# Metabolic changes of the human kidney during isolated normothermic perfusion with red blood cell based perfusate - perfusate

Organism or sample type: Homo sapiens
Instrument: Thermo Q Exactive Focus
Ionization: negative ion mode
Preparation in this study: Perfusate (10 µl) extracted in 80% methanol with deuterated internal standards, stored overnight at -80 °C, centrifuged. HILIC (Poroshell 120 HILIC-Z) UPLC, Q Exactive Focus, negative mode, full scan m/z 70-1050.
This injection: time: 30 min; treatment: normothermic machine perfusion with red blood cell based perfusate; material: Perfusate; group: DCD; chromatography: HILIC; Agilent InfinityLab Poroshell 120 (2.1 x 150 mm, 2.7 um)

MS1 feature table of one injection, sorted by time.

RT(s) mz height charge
917 103.004 5.6e4 -
918 131.071 5.8e4 -
918 174.899 5.2e4 -
919 76.970 6.3e4 -
920 140.986 8.0e4 -
920 159.077 3.2e4 -
920 119.070 5.2e4 -
921 136.991 6.1e4 -
922 125.900 3.6e4 -
923 78.958 1.9e5 -
923 174.893 1.5e5 -
923 174.900 4.9e4 -
923 175.015 6.0e4 -
924 76.970 7.0e4 -
924 78.958 1.7e5 -
924 125.900 3.5e4 -
925 175.021 6.3e4 -
926 131.071 5.5e4 -
926 115.007 2.3e5 -
926 175.016 1.5e5 -
928 196.903 3.2e4 -
930 175.020 1.5e5 -
930 358.906 5.1e4 -
930 78.958 1.7e5 -
931 131.071 5.9e4 -
931 80.975 1.2e5 -
931 175.005 3.3e4 -
931 175.016 7.1e4 -
932 78.958 1.7e5 -
932 174.906 4.1e4 -
932 76.970 5.9e4 -
933 140.986 7.1e4 -
933 135.045 4.2e4 -
934 175.018 1.8e5 -
935 78.958 1.7e5 -
936 119.070 5.4e4 -
936 159.078 3.2e4 -
938 76.970 5.9e4 -
940 78.958 1.8e5 -
940 125.900 3.3e4 -
943 196.903 4.0e4 -
944 125.900 3.7e4 -
945 78.958 1.7e5 -
945 159.078 3.3e4 -
947 119.070 5.7e4 -
947 125.900 3.1e4 -
948 76.970 6.0e4 -
949 78.958 1.8e5 -
949 88.988 1.4e5 -
950 131.071 6.8e4 -
950 174.893 1.6e5 -
951 125.900 3.6e4 -
952 125.900 4.1e4 -
953 174.907 3.2e4 -
954 96.977 9.0e4 -
954 136.991 6.1e4 -
955 76.970 6.8e4 -
956 140.986 8.7e4 -
957 78.958 1.8e5 -
957 95.980 1.4e5 -
958 173.104 2.8e5 -
958 175.020 1.5e5 -
958 119.070 4.8e4 -
958 78.958 1.5e5 -
959 131.082 1.8e5 -
959 174.893 1.3e5 -
960 140.121 5.9e4 -
961 183.130 1.6e5 -
962 348.104 1.0e5 -
962 185.140 7.9e4 -
965 76.970 6.4e4 -
965 78.958 1.7e5 -
968 174.893 1.5e5 -
968 125.900 3.2e4 -
972 78.958 1.5e5 -
974 103.040 1.6e5 -
974 78.958 1.6e5 -
974 76.970 6.5e4 -
974 119.001 5.3e4 -
975 125.900 3.6e4 -
978 174.893 1.4e5 -
978 136.991 7.2e4 -
978 118.999 4.7e4 -
980 175.019 1.6e5 -
980 119.070 5.3e4 -
981 105.019 1.4e5 -
982 78.959 1.3e5 -
983 175.016 1.2e5 -
985 174.895 1.6e5 -
985 119.000 5.3e4 -
986 78.958 1.4e5 -
987 76.970 6.8e4 -
987 119.071 4.1e4 -
987 119.001 5.0e4 -
987 158.127 3.3e4 -
988 78.958 1.5e5 -
988 174.893 1.3e5 -
991 129.019 2.6e5 -
993 175.018 1.5e5 -
993 119.069 5.2e4 -
